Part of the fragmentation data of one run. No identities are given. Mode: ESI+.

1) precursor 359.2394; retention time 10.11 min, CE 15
strong (>30%): 359.2410
medium (5-30%): 171.0512 194.0774 205.0968 207.0780 226.1021 314.1930 333.1461 342.1653 357.0627
weak (<5%): 186.0951 186.9162 241.1837 249.1005 293.1627

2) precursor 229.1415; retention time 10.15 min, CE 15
strong (>30%): 138.1026 142.0887 146.0939 146.8897 147.0920 148.0862 158.0941 160.1301 163.1228 173.0863 174.1759 190.1203 213.1157 215.1353 215.1799
medium (5-30%): 229.1410

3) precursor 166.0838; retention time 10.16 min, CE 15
strong (>30%): 108.0466 110.0589 118.0546 123.1012 124.0757 124.0854 125.0839 125.0934 133.0162 142.1229 148.0872 148.1138 149.1067 149.8321 150.0233 151.0263 153.0715 157.9809

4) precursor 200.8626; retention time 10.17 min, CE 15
strong (>30%): 108.0571 146.0744 147.0810 159.0813 159.1181 161.1081 162.1000 172.0897 174.1014 184.0840
medium (5-30%): 146.0797 156.0558 184.9423 188.1003

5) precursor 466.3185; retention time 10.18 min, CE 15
strong (>30%): 165.9339 171.0523 180.8932 196.9653 224.0259 230.9328 234.9679 284.8524 316.9457 317.7357 327.2139 332.7282 376.8242 387.2462 389.1546 427.2130 429.7374

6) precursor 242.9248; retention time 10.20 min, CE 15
strong (>30%): 105.9290 148.0011 168.8340 179.9710 198.8194 217.9137 232.7860
medium (5-30%): 119.8441 124.0875 129.9170 133.8920 151.0682 152.0830 153.0553 162.0671 163.0362 170.1317 175.1093 177.8909 187.1223 203.1422 207.9355

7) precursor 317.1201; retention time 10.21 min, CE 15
strong (>30%): 117.9008 317.1208
medium (5-30%): 109.0655 137.0594 159.0828 171.0551 184.8902 200.1063 242.7740 271.1173 273.2325 297.6986

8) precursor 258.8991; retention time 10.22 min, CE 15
strong (>30%): 107.0484 110.0862 131.0741 135.0924 136.0872 145.0873 149.0809 151.9661 162.1062 174.0984 178.1363 201.1396 207.2466 211.1027 216.2360 217.1373 231.0564 232.1773 235.0130
medium (5-30%): 245.1670

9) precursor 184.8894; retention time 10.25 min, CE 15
strong (>30%): 100.9573 118.0662 133.0834 142.0516 151.0652 154.0685 172.0857 174.0813

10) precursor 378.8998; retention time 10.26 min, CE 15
strong (>30%): 102.0321 106.9852 173.0850 202.8676 210.9308 242.1377 247.0313 289.1154

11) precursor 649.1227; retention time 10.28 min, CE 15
strong (>30%): 200.9354 292.9119 350.2485 429.2663 519.4750 647.5885 649.1174 649.1292
medium (5-30%): 190.0462 200.8601 310.2169 321.8009 328.3537 352.6849 356.2979 373.9995 378.6508 396.9520 401.8510 499.4960 499.9692 642.6451

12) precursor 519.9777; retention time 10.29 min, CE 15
strong (>30%): 106.9509 112.8943 150.9806 161.1359 191.0066 208.0297 230.7841 262.0220 281.0562 284.0424 315.7602 318.7186 320.8643 371.8017 388.9694 412.8867 419.9609 464.4945 467.5568 479.0680 501.3303 514.8710

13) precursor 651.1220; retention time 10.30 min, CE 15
strong (>30%): 158.9985 161.8356 174.9408 178.0185 242.8472 242.9306 317.6544 335.7317 377.3842 378.9008 405.1832 411.0280 456.0808 484.2000 498.8457 511.3633 515.2566 536.8842 572.6610 591.6544 606.7014 611.5147

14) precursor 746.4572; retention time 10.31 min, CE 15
strong (>30%): 322.8581 403.8019 568.1686 701.6185 746.4539
medium (5-30%): 120.9884 234.8156 296.8853 346.2347 390.9851 399.8156 410.7527 434.8059 449.0661 476.1004 516.2081 529.2391 546.3738 566.8862 588.0504 595.5121 703.4387

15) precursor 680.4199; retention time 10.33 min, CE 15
strong (>30%): 680.4192
medium (5-30%): 158.9655 163.0380 189.1215 228.0894 257.1213 279.2506 329.8006 332.8958 349.8885 351.9553 363.0642 374.1658 448.9421 450.5172 476.1500 527.2770 538.7935 626.6754 650.4186 651.4766 672.1218

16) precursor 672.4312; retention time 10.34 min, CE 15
strong (>30%): 672.4276 672.4377
medium (5-30%): 184.1746 240.8385 284.8358 517.1448 551.9061 638.9855 639.5326
weak (<5%): 170.0210 213.1777 217.0486 277.1167 331.2263 391.1996 433.1397 461.5193 461.7294 552.6252 573.3745 582.1614 662.3209

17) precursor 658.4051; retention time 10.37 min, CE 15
strong (>30%): 658.4058
medium (5-30%): 194.9433 230.9635 232.8084 234.1630 240.0049 291.8084 300.7874 304.9224 338.9846 376.7614 414.1210 426.8903 434.3141 441.3369 495.2139 499.1282 566.9515 575.9294 591.6439 594.3958 617.3250

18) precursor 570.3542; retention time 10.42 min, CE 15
strong (>30%): 429.9481 492.0168 540.3564 570.3554
medium (5-30%): 134.0884 216.8405 216.9244 252.1717 282.7293 300.7853 301.0269 306.0149 335.8961 358.3965 411.6797 436.0101 485.3168 490.4769 493.3836 545.2834 557.7371 566.3549

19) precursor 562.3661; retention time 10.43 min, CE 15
strong (>30%): 562.3658
medium (5-30%): 122.9264 290.8882 317.3086 358.9719 361.3257 373.4167 377.1533 410.6839 428.7186 462.3223 467.0526 511.0464 524.2532 526.4205 544.0846
weak (<5%): 218.8406 223.8797 242.8483 264.7269 277.8375 484.5409

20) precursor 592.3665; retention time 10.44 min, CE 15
strong (>30%): 178.7899 181.9068 184.8874 207.0006 213.8248 216.8309 240.0082 259.0150 281.7959 316.7624 320.2156 353.9290 420.3976 472.9763 505.2971 511.1978 523.9531 526.3307 571.0329 575.5395 590.8162 592.3699

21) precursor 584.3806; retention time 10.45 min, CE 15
strong (>30%): 214.9168 242.9287 247.9760 290.7669 291.0561 299.1413 300.1399 347.2009 366.7645 366.9276 382.7565 397.9866 449.6735 493.7244 529.4099 539.1996 551.2211
medium (5-30%): 230.9251

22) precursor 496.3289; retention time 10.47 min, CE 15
strong (>30%): 496.3307
medium (5-30%): 148.1261 151.9705 158.0323 174.0139 175.9068 182.0189 232.8805 243.1845 253.7791 328.2427 368.8871 369.2812 390.0002 419.7899 421.6860 432.4262 461.3536 464.0038 470.4014 479.4605 493.8488

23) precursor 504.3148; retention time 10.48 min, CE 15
strong (>30%): 122.9239 176.0047 216.8404 232.8140 233.8148 235.0786 243.7267 260.7147 285.0318 300.7865 312.8181 325.9070 326.8107 381.1643 409.1283 412.2383 414.0122 427.0121 445.3003 473.1572 482.3093 504.3159

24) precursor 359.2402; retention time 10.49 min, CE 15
strong (>30%): 359.2348 359.2440
medium (5-30%): 106.0310 119.0847 122.9276 172.1150 220.9772 240.1233 272.1944 285.1652 289.7436 301.8484 315.1383
weak (<5%): 197.0948 224.0323

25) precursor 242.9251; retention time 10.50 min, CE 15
strong (>30%): 101.0654 117.1445 128.0641 135.1018 136.0907 158.0986 162.1112 172.0772 185.1072 199.0904 201.1420 216.1750 225.1086 229.1203

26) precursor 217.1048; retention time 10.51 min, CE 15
strong (>30%): 134.0983 134.1581 137.0905 143.0708 146.0952 160.0861 161.0842 162.1305 175.0311 186.1053 200.1313

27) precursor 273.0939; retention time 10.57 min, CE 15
strong (>30%): 108.0839 124.0849 132.0796 144.0801 149.0799 158.0145 160.0958 173.1158 189.1277 190.1161 198.1040 216.1105 217.1514 219.0896 219.0993 231.1696 232.1373 237.7546 244.1699

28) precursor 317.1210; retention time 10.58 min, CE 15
strong (>30%): 109.1029 124.1113 176.0954 205.0916 228.1342 262.1884 273.1327 274.2198 303.1085 317.1224

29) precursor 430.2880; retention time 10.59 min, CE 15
strong (>30%): 175.1101 311.2903 311.2995
medium (5-30%): 158.9647 228.9973 283.2612

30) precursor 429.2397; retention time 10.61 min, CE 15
strong (>30%): 103.9736 110.1321 119.9592 141.8664 152.9961 158.9616 181.9217 188.1203 208.2348 218.7901 225.0233 254.8195 311.2902 333.0959 360.9683 387.0640 395.1986 395.4756 405.0636 418.7938 420.1325 426.7270

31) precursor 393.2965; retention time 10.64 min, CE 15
strong (>30%): 113.8768 114.0401 148.1133 151.0813 162.0916 241.0794 251.0694 288.9129 294.1360 329.8786 361.9530 363.8247 371.7545 393.2952

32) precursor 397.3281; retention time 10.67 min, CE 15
strong (>30%): 174.9956 206.0991 229.8917 243.8495 264.7602 323.2971 342.8342 361.3402 378.7061 389.3899 397.3284
medium (5-30%): 154.9721 204.7772 222.0791 236.1675 268.3283 292.2266 311.2890 353.9911 358.1534 359.0474 373.3954

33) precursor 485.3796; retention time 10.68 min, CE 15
strong (>30%): 122.9797 146.9093 157.0753 189.0171 202.8853 216.8358 217.1870 220.9441 239.0273 259.7638 332.7965 410.8214 414.0022 433.3697 461.4190 481.1589
medium (5-30%): 202.0446 475.0748

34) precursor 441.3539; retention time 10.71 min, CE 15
strong (>30%): 250.9619 325.3105 352.2805 370.1631 383.9168
medium (5-30%): 279.1322

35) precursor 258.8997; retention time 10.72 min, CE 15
strong (>30%): 118.0625 121.0869 148.0872 149.0916 161.1108 172.1144 179.1338 197.0875 203.1947 219.2576 234.0036
medium (5-30%): 116.0518 124.0509 137.0839 161.0897 177.1087 202.1199 220.1790

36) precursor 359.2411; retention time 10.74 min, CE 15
strong (>30%): 359.2406
medium (5-30%): 108.0026 110.1387 122.9881 123.9050 145.9165 197.8752 198.0899 231.0323 232.9941 265.0591 266.3135 268.3067 277.1203 289.0559 302.2407 306.9867 309.0618 318.7889 337.1400 344.9258 352.0221

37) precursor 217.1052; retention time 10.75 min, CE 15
strong (>30%): 117.0434 119.1196 123.1155 130.0630 137.1062 171.0580 173.1080 174.0900 174.1245 177.1153 186.0749 189.0502
medium (5-30%): 119.0140 125.8784 172.0949 192.1065 215.0726

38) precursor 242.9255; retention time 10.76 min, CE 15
strong (>30%): 160.0843 162.1033 166.1716 173.1109 176.1182 184.0828 185.1121 186.1008 202.1440 228.1716

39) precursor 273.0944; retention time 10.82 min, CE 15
strong (>30%): 132.0542 149.0744 153.0321 157.0632 168.0898 173.1166 189.1484 199.1305 203.1284 205.1072 216.8321 218.0912 239.1659 273.0964
medium (5-30%): 118.0507 148.1046 206.1133

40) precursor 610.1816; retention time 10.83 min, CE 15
strong (>30%): 147.0655 266.9983 281.0510 355.0693 356.0667 400.9828
medium (5-30%): 149.0443 207.0285 208.0359 221.0838 222.0867 267.9987 268.9933 282.0497 283.0479 287.0084 357.0683 358.0664 384.9515 401.9864 489.0536 578.1335

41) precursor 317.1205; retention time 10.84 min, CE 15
strong (>30%): 317.1213
medium (5-30%): 119.0086 119.0858 145.0737 173.0349 187.0969 272.1965 277.0766

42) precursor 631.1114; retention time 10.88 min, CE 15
strong (>30%): 631.1133
medium (5-30%): 122.9261 124.1062 141.8943 160.1271 222.1593 242.9265 255.0036 328.9938 338.8960 390.0134 411.7860 440.7060 459.0235 482.5883 491.5150 491.7509 553.7952 561.5147 592.4921 611.9849 612.1582

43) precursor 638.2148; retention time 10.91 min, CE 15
strong (>30%): 185.1594 196.9889 232.8080 243.2117 268.8477 311.2958 326.9827 346.0709 369.7808 386.8687 409.2727 475.2390 507.3821 579.0226 583.2976 596.3570 599.6308 603.7078

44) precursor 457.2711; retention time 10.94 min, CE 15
strong (>30%): 119.8730 135.0896 187.9789 188.8999 250.2898 270.8466 288.8107 295.2476 297.0689 299.9283 311.3136 317.9426 334.1521 349.2821 362.0224 382.9421 387.0020 398.1914 416.1338 426.2179 452.3457 457.2738

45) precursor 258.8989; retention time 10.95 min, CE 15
strong (>30%): 101.0806 117.0716 135.0927 151.9245 158.0599 161.0914 178.1183 179.1174 191.1571 201.0871 201.1187 202.1343 203.1541 225.1592 241.1207

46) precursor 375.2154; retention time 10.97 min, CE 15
strong (>30%): 137.1082 241.1076 311.2102 316.8797 321.7561 351.1553 360.4425 363.1579

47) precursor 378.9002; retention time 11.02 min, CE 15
strong (>30%): 195.0027

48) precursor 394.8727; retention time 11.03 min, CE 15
strong (>30%): 116.1174 152.0530 185.0791 193.0375 202.1210 206.0945 216.8396 247.0271 323.2544 327.9854 331.1635

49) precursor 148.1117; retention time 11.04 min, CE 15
strong (>30%): 107.0738 110.0978 115.0535 116.0581 117.0577 118.0531 118.0662 124.0898 130.0628 130.0703 132.0543 132.0814 146.1649

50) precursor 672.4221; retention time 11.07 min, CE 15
strong (>30%): 672.4161
medium (5-30%): 122.0621 133.0167 181.2066 258.9547 269.2464 287.2603 293.1517 302.0349 312.9130 313.6679 327.2663 332.9379 350.7574 353.8875 375.2519 413.4208 423.8391 499.7291 503.5740 636.8602 661.1087

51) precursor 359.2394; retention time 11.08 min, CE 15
strong (>30%): 359.2393
medium (5-30%): 152.0001 156.0443 186.1197 224.0377 253.8857 315.1393 333.2883
weak (<5%): 149.0817 174.0813 216.1827 225.8417 233.9155 274.1199 301.1085 302.3623 316.0680 318.0158 342.3857 348.9210 349.1149

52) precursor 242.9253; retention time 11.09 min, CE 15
strong (>30%): 118.0501 120.0717 124.0847 160.0944 162.1080 167.0769 187.1227
medium (5-30%): 122.0933 173.1076 178.8396 205.1418

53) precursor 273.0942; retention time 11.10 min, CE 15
strong (>30%): 104.0510 129.1284 158.1278 161.0915 161.1072 164.1072 180.0825 190.1246 200.0509 214.1114 216.1140 216.1513 217.1357 228.1719 230.1649

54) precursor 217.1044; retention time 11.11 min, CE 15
strong (>30%): 111.0386 123.0820 128.0603 134.1767 151.0963 172.0757 202.0794 202.1645 217.1057

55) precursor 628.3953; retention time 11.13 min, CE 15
strong (>30%): 628.3900
medium (5-30%): 106.9516 128.8331 217.7654 218.9927 393.3914 415.2748 430.4739 457.2851 522.0136 527.9883 537.4338 546.1377 548.2880 550.7464 557.5074 561.3370 579.9900 581.1756 611.8986 617.2515 625.8032

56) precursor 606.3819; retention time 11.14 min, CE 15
strong (>30%): 151.1642 200.8637 244.0463 280.9976 290.0496 311.1247 356.4339 386.1245 390.6740 400.9832 403.0911 410.1646 430.9644 431.0344 443.1124 443.3433 486.5066 489.5146 503.2849 510.7698 538.0110 606.3860

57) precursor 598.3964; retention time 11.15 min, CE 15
strong (>30%): 598.3948
medium (5-30%): 107.0304 107.0983 107.9571 122.9240 165.1063 174.9377 242.9243 290.1680 312.9601 312.9698 321.0930 321.3822 331.2795 381.2723 424.5183 426.4568 448.9063 462.2440 475.1917 580.7675 587.0545

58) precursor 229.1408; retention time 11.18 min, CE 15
strong (>30%): 132.0833 143.0857 150.0769 156.0791 158.0945 161.1083 162.1033 162.1139 173.1223 185.0808 188.1198 189.1165 229.1403
medium (5-30%): 114.0915 131.0600 147.0932

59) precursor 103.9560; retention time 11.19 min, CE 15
strong (>30%): 104.1079

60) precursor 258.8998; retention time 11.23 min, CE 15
strong (>30%): 160.0623 162.1055 177.0990 177.1135 200.1474 217.1768 241.1100 243.1480
medium (5-30%): 157.1003 174.0980 199.1666

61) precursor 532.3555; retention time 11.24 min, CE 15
strong (>30%): 116.8911 158.9657 194.9519 247.0286 281.0507 349.2373 383.1807 394.8380 399.1687 400.1664 407.1602 494.3522 496.5470 514.1686

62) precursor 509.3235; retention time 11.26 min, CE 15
strong (>30%): 106.8588 134.9115 195.9943 210.1253 243.2800 267.0117 288.7662 314.6931 322.1237 335.9823 340.0746 351.2048 378.3576 380.9570 381.8858 388.9760 398.6558 400.1522 410.7180 446.1815 446.4868 462.1382

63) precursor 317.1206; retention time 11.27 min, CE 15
strong (>30%): 150.0886 179.1574 204.9117 243.9098 260.9052
medium (5-30%): 128.0609 211.0819 225.8733 226.8208 235.0300 238.1083 294.0615 311.3618

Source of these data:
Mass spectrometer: Waters SYNAPT G2-S
